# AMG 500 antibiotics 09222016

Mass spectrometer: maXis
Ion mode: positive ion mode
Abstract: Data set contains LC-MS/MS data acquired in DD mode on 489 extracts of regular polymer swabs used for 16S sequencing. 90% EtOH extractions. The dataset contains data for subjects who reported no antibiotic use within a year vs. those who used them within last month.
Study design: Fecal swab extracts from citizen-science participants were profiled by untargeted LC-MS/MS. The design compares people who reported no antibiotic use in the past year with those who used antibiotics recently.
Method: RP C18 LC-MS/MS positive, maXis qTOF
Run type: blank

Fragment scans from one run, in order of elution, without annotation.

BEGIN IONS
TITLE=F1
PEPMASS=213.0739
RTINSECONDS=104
213.075 100
195.121 28
89.059 10
177.108 8
183.018 5
83.077 5
196.130 5
198.127 5
135.120 4
125.036 4
133.087 4
143.994 4
192.084 4
195.020 3
END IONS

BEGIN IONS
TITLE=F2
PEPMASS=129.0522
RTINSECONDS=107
129.053 100
114.026 14
104.965 5
END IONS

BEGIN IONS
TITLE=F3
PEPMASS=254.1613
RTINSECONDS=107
87.044 100
219.129 32
239.144 26
151.097 23
195.128 22
90.063 20
175.085 20
133.090 19
183.913 19
111.120 17
104.069 16
176.106 16
109.098 14
177.920 14
END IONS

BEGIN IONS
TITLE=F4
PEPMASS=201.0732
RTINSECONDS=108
201.073 100
87.030 15
137.135 14
165.130 11
188.129 10
125.098 10
105.072 9
159.029 9
144.099 9
194.994 9
122.102 8
153.956 8
164.019 7
179.015 6
END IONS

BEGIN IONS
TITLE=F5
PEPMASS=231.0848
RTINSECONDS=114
231.084 100
161.013 12
184.123 9
171.140 9
188.998 8
187.098 7
171.087 7
196.133 7
175.913 7
161.131 6
182.991 6
210.038 6
184.930 5
203.062 3
END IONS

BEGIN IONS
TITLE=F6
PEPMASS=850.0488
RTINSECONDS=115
808.001 100
809.007 21
850.048 12
675.979 10
243.942 5
175.990 4
245.935 4
543.967 3
695.984 3
320.919 3
583.976 3
411.933 2
655.976 2
173.075 2
END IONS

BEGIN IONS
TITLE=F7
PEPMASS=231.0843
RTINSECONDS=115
231.085 100
208.980 10
203.035 10
97.005 8
172.952 8
201.067 8
204.137 8
203.127 8
105.042 7
110.105 7
102.018 7
160.077 7
161.008 6
215.128 6
END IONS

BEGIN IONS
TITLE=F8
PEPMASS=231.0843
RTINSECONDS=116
231.084 100
115.078 9
192.914 7
229.068 7
116.027 7
143.004 7
162.005 6
139.111 6
185.022 6
126.053 5
129.053 5
228.034 4
79.052 4
176.987 4
END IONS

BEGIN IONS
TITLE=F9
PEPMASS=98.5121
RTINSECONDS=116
96.009 100
87.005 53
86.005 20
74.947 11
97.009 9
END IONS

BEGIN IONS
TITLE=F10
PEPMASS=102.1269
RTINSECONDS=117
102.128 100
97.029 53
88.024 29
91.027 15
98.975 8
END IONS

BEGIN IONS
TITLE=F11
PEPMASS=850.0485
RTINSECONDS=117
807.999 100
809.009 18
850.048 14
675.983 10
245.939 8
563.962 6
693.996 5
248.916 4
807.914 4
695.983 3
247.929 3
254.974 3
185.950 3
243.943 3
END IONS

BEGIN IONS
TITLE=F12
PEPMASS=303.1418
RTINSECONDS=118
303.141 100
301.124 24
258.012 11
148.125 11
95.085 10
98.064 10
88.046 10
255.092 9
135.118 9
226.966 9
257.148 9
123.115 9
227.200 9
267.193 9
END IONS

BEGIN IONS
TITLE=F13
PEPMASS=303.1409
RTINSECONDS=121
303.141 100
301.130 24
167.952 8
150.852 7
179.015 6
199.167 6
246.993 6
225.060 5
121.105 5
133.090 5
163.018 5
178.945 5
231.108 5
269.108 5
END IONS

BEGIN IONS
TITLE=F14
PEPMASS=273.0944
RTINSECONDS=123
273.094 100
117.068 10
271.152 9
115.073 9
109.102 9
257.222 8
193.063 8
254.140 8
119.002 7
255.220 7
271.249 7
219.198 6
119.085 5
141.152 5
END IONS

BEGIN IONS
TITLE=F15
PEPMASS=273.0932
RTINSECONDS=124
273.095 100
137.131 14
187.152 14
109.104 13
153.089 12
245.095 12
256.231 12
243.075 11
256.124 11
195.137 11
199.172 10
165.007 10
229.147 10
166.997 9
END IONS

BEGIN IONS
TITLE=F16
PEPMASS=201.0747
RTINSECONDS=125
201.073 100
95.085 10
176.973 9
194.988 9
115.051 9
182.086 7
131.009 7
128.953 6
146.965 6
165.133 6
184.967 6
86.060 5
93.070 5
170.113 5
END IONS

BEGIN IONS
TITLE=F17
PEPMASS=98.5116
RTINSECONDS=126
87.004 100
88.024 32
96.000 25
END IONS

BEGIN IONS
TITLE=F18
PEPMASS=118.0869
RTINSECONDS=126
118.087 100
88.075 17
END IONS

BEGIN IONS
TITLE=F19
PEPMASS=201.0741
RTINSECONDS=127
201.074 100
176.970 20
146.958 18
178.113 13
163.125 11
114.970 10
190.969 8
167.101 8
83.049 8
113.057 8
137.059 7
143.977 7
194.983 7
132.958 7
END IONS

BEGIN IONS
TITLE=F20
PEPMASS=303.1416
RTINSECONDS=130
301.092 100
101.059 70
301.129 59
109.061 58
199.172 56
223.087 56
299.109 56
75.026 54
165.133 49
236.000 48
181.030 43
225.065 43
162.992 42
200.146 39
END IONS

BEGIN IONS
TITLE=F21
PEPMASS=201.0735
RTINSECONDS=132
201.074 100
163.076 25
87.031 22
128.949 21
176.980 20
183.101 15
111.040 14
134.015 14
175.032 13
126.956 12
174.984 12
178.976 12
180.067 11
194.995 10
END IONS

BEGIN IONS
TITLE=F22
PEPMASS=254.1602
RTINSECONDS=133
87.044 100
239.150 70
133.085 45
131.069 38
175.096 34
95.088 29
219.096 22
219.120 22
151.088 20
88.046 17
125.139 16
111.120 16
198.939 16
200.941 15
END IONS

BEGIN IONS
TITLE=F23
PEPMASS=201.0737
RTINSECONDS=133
201.075 100
176.978 43
131.956 18
141.096 17
93.069 17
81.069 15
146.961 15
178.956 15
188.123 15
88.973 14
189.046 14
85.099 13
115.998 12
103.075 12
END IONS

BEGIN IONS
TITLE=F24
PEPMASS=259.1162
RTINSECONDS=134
259.115 100
95.085 3
213.076 2
240.238 2
102.015 2
217.085 2
173.158 2
257.104 1
136.954 1
181.119 1
204.989 1
244.972 1
254.963 1
126.048 1
END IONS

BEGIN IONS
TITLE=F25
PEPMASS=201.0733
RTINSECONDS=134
201.072 100
158.961 16
161.011 11
90.945 8
172.169 8
181.127 8
82.075 7
99.949 6
194.982 6
196.973 6
END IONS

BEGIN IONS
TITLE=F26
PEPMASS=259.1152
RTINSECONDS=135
259.115 100
176.080 3
213.076 3
153.013 2
190.958 2
157.031 2
235.091 2
257.102 2
93.069 2
125.061 2
155.013 2
200.991 2
212.960 2
215.086 2
END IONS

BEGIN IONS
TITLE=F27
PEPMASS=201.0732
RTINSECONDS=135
201.073 100
87.032 39
176.982 24
101.868 18
151.025 16
183.012 16
166.132 15
125.093 13
111.076 13
159.968 13
174.943 12
83.080 12
146.964 12
168.108 12
END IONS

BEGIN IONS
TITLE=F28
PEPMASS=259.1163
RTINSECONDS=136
259.116 100
204.111 3
235.192 3
257.098 3
173.158 3
255.101 3
87.047 2
200.183 2
122.040 2
105.053 2
187.057 2
118.065 2
164.071 2
212.237 2
END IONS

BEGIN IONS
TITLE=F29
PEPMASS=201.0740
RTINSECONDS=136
201.075 100
146.965 29
87.031 27
194.992 25
117.041 23
114.058 21
156.962 19
177.014 17
116.105 15
125.961 14
188.058 13
83.083 11
176.975 11
180.987 11
END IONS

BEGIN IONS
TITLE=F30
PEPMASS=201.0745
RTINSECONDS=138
201.075 100
153.957 25
158.965 13
159.068 9
173.124 8
88.074 8
86.041 7
128.946 6
140.957 6
83.081 6
176.971 6
165.164 6
137.063 5
113.098 5
END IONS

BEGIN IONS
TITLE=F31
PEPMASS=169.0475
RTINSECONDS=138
169.047 100
151.096 91
89.058 18
90.065 14
146.044 13
116.004 12
104.029 10
133.082 8
152.108 8
149.102 5
END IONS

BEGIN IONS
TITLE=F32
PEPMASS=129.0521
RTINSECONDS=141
129.051 100
112.029 14
114.044 14
114.024 12
100.992 9
118.902 4
END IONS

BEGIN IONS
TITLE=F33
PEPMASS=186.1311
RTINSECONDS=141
163.114 100
181.125 62
181.950 39
116.974 25
121.070 25
79.018 22
164.109 20
186.134 19
99.050 15
169.162 13
128.097 12
157.114 12
135.048 11
107.053 10
END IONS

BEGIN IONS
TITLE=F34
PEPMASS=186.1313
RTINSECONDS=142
163.117 100
181.125 85
136.951 27
179.952 23
159.055 18
109.059 14
169.122 13
153.013 12
79.021 12
125.964 12
167.106 12
163.961 11
88.078 11
146.960 11
END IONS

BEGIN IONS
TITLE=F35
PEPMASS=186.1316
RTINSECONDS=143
163.115 100
181.126 31
167.106 19
141.058 13
82.074 10
145.102 10
161.971 10
181.948 10
186.133 10
131.049 9
113.049 9
164.050 8
112.029 8
116.973 7
END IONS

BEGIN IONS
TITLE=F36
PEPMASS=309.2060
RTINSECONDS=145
307.185 100
171.014 72
293.179 39
91.013 34
156.019 33
181.121 32
175.109 31
209.116 30
137.098 28
196.091 28
204.097 28
123.112 28
121.017 27
191.103 27
END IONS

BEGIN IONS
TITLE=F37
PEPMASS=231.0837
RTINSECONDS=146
231.083 100
161.009 17
172.075 15
171.102 11
120.087 10
116.003 10
145.046 10
209.037 10
85.101 9
187.026 9
96.053 8
218.096 7
220.877 7
119.002 6
END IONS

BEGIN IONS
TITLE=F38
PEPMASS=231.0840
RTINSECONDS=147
231.083 100
186.127 13
219.055 9
173.126 8
185.043 8
78.929 8
137.010 8
185.079 8
81.068 7
171.064 7
84.078 6
184.923 6
99.079 5
171.137 5
END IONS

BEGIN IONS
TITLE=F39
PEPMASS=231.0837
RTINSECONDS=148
231.083 100
163.045 9
87.045 9
153.128 9
161.015 8
123.118 8
114.063 7
134.007 7
116.985 7
131.059 7
213.111 7
168.988 4
105.065 2
END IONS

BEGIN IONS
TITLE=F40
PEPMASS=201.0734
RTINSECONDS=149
201.073 100
120.040 11
188.106 9
148.960 9
106.029 9
135.950 8
173.017 8
101.059 8
116.106 8
128.951 8
185.116 7
86.104 7
117.936 7
199.212 7
END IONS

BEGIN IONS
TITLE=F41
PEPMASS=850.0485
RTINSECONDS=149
808.000 100
809.012 15
675.986 13
243.942 10
245.936 10
563.960 8
319.930 8
850.060 8
246.924 6
543.959 5
695.990 4
807.930 4
299.928 3
283.908 3
END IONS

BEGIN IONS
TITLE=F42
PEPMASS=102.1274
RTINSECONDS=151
102.127 100
97.027 23
88.026 12
88.519 7
88.253 7
END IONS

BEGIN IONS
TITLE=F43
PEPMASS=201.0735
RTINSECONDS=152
201.073 100
141.055 24
183.142 21
125.010 15
167.083 15
114.949 12
153.956 12
179.086 12
96.089 12
179.985 12
105.072 11
198.140 10
80.056 10
94.073 10
END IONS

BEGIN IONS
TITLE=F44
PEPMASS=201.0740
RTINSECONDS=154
201.076 100
167.060 16
193.038 16
80.059 15
164.057 15
135.053 14
87.030 14
95.085 14
162.045 13
183.137 13
183.103 13
81.073 12
161.070 12
165.130 11
END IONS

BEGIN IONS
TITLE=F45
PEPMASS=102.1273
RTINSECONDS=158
102.127 100
88.022 35
97.027 15
END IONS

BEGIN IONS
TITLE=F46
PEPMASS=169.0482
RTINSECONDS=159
151.097 100
136.072 30
152.097 29
127.075 24
141.134 21
89.058 20
81.070 20
107.009 20
153.096 19
149.985 18
133.083 16
115.997 15
150.962 13
135.115 12
END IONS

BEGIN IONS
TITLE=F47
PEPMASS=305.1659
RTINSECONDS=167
305.169 100
303.142 37
133.099 19
107.083 14
227.202 12
176.836 9
287.159 9
215.110 8
151.109 8
128.122 7
219.933 7
303.101 7
149.119 6
219.134 6
END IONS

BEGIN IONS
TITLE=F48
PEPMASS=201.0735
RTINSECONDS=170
201.073 100
85.067 27
141.125 21
81.068 20
164.132 20
147.118 19
179.093 17
113.034 15
121.101 14
97.102 12
153.973 12
178.980 12
131.127 12
113.090 12
END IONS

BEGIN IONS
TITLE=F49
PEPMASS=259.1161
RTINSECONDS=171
259.116 100
81.069 2
199.092 2
119.085 2
241.179 2
97.101 2
223.169 2
180.147 2
174.095 2
181.121 2
216.118 2
135.050 1
175.202 1
135.116 1
END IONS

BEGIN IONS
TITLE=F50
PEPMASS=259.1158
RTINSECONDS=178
259.116 100
223.170 2
225.186 2
127.075 2
197.153 1
257.244 1
225.226 1
152.113 1
202.109 1
257.104 1
134.997 1
169.881 1
179.140 1
125.096 1
END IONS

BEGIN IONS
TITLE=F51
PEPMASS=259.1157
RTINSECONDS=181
259.115 100
95.087 1
123.120 1
83.087 1
93.068 1
177.129 1
240.167 1
223.211 1
204.153 1
200.201 1
222.874 1
143.111 1
161.082 1
160.950 1
END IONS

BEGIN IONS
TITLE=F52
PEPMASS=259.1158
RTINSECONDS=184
259.115 100
161.133 3
85.027 2
214.079 2
161.180 2
249.122 2
149.133 1
81.066 1
211.165 1
223.232 1
83.086 1
144.045 1
239.172 1
113.059 1
END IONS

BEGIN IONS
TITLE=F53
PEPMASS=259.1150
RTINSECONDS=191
259.114 100
163.148 1
223.160 1
121.099 1
240.204 1
186.074 1
109.099 1
242.182 1
83.087 1
104.109 1
127.075 1
183.172 1
241.846 1
212.200 1
END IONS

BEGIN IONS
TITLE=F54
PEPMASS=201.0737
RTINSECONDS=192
201.073 100
183.176 83
86.058 22
98.985 22
88.075 20
154.047 18
123.111 18
159.121 17
158.960 16
109.097 16
143.053 16
194.987 16
82.072 13
146.956 12
END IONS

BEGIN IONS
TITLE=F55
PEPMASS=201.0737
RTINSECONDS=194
201.073 100
183.175 45
176.972 25
114.970 23
165.154 20
177.151 20
140.114 19
111.119 18
117.071 14
87.030 14
164.154 14
83.084 14
95.079 13
184.206 12
END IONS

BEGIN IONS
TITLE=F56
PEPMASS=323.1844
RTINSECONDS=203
323.185 100
321.242 19
263.161 15
321.195 5
203.141 5
265.175 4
305.210 4
241.183 4
133.100 4
243.160 4
181.161 4
123.967 4
282.058 4
167.072 3
END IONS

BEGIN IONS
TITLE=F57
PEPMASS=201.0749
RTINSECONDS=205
201.074 100
183.177 79
95.084 36
87.032 18
85.062 15
128.952 14
156.150 13
157.986 13
135.097 13
176.967 12
172.125 11
119.089 10
107.947 7
END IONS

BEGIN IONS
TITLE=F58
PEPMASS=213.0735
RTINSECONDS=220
213.075 100
195.124 17
81.068 5
195.171 4
99.078 4
149.863 4
195.148 4
82.072 3
85.072 3
89.063 3
107.078 3
135.093 3
177.163 3
180.223 3
END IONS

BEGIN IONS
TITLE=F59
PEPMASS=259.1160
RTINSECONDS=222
259.115 100
240.270 9
257.101 2
81.068 2
203.069 2
160.052 1
163.092 1
148.087 1
233.133 1
247.201 1
230.235 1
171.124 1
242.246 1
243.208 1
END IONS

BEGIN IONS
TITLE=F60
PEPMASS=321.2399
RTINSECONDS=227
321.239 100
319.223 26
281.186 5
171.141 4
319.142 4
137.096 3
201.155 3
173.134 3
79.053 3
145.079 3
225.201 3
110.105 3
161.130 3
217.162 3
END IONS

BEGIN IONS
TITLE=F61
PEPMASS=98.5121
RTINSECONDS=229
96.010 100
98.511 35
END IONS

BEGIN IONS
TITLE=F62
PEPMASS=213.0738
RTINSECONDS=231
213.073 100
195.125 16
177.165 8
139.113 8
196.174 7
133.081 5
83.089 5
168.111 5
81.069 4
165.141 4
83.049 3
195.166 3
99.078 3
125.091 3
END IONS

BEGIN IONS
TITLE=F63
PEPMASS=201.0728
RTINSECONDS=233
201.076 100
162.175 22
123.117 21
174.191 17
150.120 16
154.966 15
79.054 15
115.973 13
128.949 13
177.958 12
176.980 11
197.849 9
199.188 9
150.077 6
END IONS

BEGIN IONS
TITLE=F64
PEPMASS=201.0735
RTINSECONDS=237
150.972 100
201.072 100
179.132 80
111.083 71
85.063 49
95.090 49
114.100 45
81.071 42
176.976 39
87.030 38
83.085 36
END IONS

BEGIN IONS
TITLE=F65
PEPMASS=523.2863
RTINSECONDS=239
523.287 100
403.248 6
463.263 6
109.100 5
121.098 4
159.120 4
171.123 4
405.219 4
404.253 3
189.160 3
402.238 3
81.070 3
95.082 3
521.318 3
END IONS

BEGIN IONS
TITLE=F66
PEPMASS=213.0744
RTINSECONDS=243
213.073 100
89.058 17
195.123 14
196.131 14
195.175 6
93.075 5
191.162 4
107.087 4
149.937 4
85.100 4
126.052 4
128.078 3
177.164 3
109.102 3
END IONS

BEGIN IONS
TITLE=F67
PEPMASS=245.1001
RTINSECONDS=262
245.100 100
124.088 12
243.286 9
221.153 8
119.086 7
212.146 6
167.146 5
191.180 5
96.088 4
145.066 4
141.124 3
END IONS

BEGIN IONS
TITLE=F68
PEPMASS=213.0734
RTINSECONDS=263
213.074 100
195.121 15
211.206 7
196.177 5
137.134 5
83.082 4
197.150 4
89.061 4
99.044 4
125.129 4
97.100 4
117.073 4
107.083 3
154.061 3
END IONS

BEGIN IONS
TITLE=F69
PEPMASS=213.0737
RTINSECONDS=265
213.073 100
195.176 5
163.085 5
195.123 5
167.148 4
177.111 4
83.085 3
81.068 3
99.054 3
119.949 3
153.126 3
182.098 3
135.113 3
194.111 3
END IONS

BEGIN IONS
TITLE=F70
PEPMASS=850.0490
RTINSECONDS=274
808.002 100
809.012 17
245.938 12
675.978 12
673.390 11
563.966 10
733.409 10
793.442 7
850.041 7
693.994 6
319.933 6
671.386 5
143.083 5
553.353 5
END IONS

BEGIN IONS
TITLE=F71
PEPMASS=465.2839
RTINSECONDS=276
465.282 100
227.203 47
463.302 37
405.265 11
171.064 7
228.203 5
121.104 5
241.895 5
346.245 4
81.072 3
153.132 3
165.089 3
188.151 3
263.203 3
END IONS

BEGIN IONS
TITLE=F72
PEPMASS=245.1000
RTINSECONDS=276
245.101 100
124.091 14
227.185 9
226.175 8
227.205 8
190.978 7
77.037 7
189.078 6
243.286 5
END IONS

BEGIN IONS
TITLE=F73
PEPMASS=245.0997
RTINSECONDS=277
245.100 100
115.056 9
147.115 9
234.140 7
161.134 7
125.035 7
129.072 7
185.927 6
176.807 6
243.293 5
173.132 5
198.184 5
199.945 5
205.064 5
END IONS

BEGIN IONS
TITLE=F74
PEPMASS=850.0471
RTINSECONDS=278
808.000 100
245.937 15
850.046 13
809.007 13
675.982 12
673.385 7
674.398 6
246.919 5
319.935 5
671.387 5
243.943 5
83.047 4
543.956 4
613.381 4
END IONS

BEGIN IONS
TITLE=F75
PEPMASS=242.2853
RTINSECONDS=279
242.282 100
95.088 14
123.118 14
113.131 8
105.042 8
125.095 7
85.099 6
89.058 6
164.149 6
96.091 6
97.099 6
224.212 6
86.066 5
240.298 5
END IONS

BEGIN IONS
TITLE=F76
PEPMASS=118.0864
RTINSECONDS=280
118.086 100
91.054 7
END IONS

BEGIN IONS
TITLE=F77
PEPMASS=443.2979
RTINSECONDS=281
443.302 100
263.232 15
165.094 12
131.084 11
135.113 11
441.291 10
121.101 10
245.226 10
107.085 9
163.151 9
123.115 8
173.135 8
123.083 8
169.108 7
END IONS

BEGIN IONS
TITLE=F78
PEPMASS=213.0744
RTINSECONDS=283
213.074 100
195.125 18
196.127 8
81.066 6
150.066 5
149.947 5
121.027 4
87.040 4
173.156 4
89.059 3
144.087 3
130.112 3
END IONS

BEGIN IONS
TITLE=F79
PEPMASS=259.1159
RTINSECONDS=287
259.116 100
257.106 4
97.097 3
240.237 2
121.104 2
139.141 2
131.072 2
239.235 2
179.141 2
95.085 1
240.270 1
254.968 1
143.134 1
END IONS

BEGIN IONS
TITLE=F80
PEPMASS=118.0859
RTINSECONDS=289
118.086 100
95.519 13
END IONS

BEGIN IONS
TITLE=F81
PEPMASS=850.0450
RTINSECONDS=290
808.001 100
675.978 15
850.044 14
809.003 13
245.935 10
673.411 5
733.398 4
266.929 4
93.070 4
563.974 4
671.416 4
672.412 4
793.465 4
409.347 3
END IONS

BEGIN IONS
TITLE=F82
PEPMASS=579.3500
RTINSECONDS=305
579.351 100
577.332 6
399.284 5
255.234 5
576.421 5
119.084 4
460.315 4
519.326 3
254.019 3
185.131 3
118.079 3
96.052 2
211.155 2
290.349 2
END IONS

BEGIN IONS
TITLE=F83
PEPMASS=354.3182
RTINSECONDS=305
313.298 100
331.305 88
117.074 68
135.083 65
123.047 59
354.315 49
147.088 47
131.089 42
295.287 38
328.094 32
109.100 31
337.253 31
133.089 30
121.064 29
END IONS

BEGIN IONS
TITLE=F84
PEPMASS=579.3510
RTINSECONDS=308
579.352 100
519.328 5
133.100 5
311.294 5
459.315 4
283.263 3
123.117 3
577.376 3
79.052 3
131.088 3
269.226 3
460.312 3
161.131 2
121.101 2
END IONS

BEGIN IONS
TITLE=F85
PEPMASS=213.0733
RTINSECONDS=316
213.075 100
89.058 25
135.117 18
195.122 13
177.084 8
END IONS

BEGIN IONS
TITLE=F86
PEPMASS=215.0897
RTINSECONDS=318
215.090 100
187.000 1
175.210 1
180.105 1
109.102 1
121.100 1
140.141 1
163.117 1
END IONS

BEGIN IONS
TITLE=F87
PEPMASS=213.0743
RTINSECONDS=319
213.074 100
85.096 12
89.059 11
167.061 11
195.114 11
168.031 10
END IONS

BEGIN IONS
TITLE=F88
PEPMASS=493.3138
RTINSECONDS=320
493.315 100
491.297 56
255.228 17
433.288 10
434.287 6
119.088 6
331.158 5
227.097 5
171.124 5
265.253 5
218.913 4
244.723 4
365.115 4
133.062 4
END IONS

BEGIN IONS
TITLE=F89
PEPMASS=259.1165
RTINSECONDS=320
259.115 100
240.239 2
257.104 2
171.115 1
95.083 1
165.109 1
177.165 1
199.176 1
201.169 1
104.075 1
169.099 1
213.079 1
149.042 1
111.119 1
END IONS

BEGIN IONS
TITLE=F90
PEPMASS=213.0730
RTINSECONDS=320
213.073 100
83.085 7
195.125 6
177.115 5
111.121 4
134.090 4
89.054 4
115.075 3
99.077 3
END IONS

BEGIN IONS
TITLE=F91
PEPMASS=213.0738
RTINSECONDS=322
213.073 100
177.095 12
195.123 9
128.064 7
133.084 6
194.099 6
197.133 5
END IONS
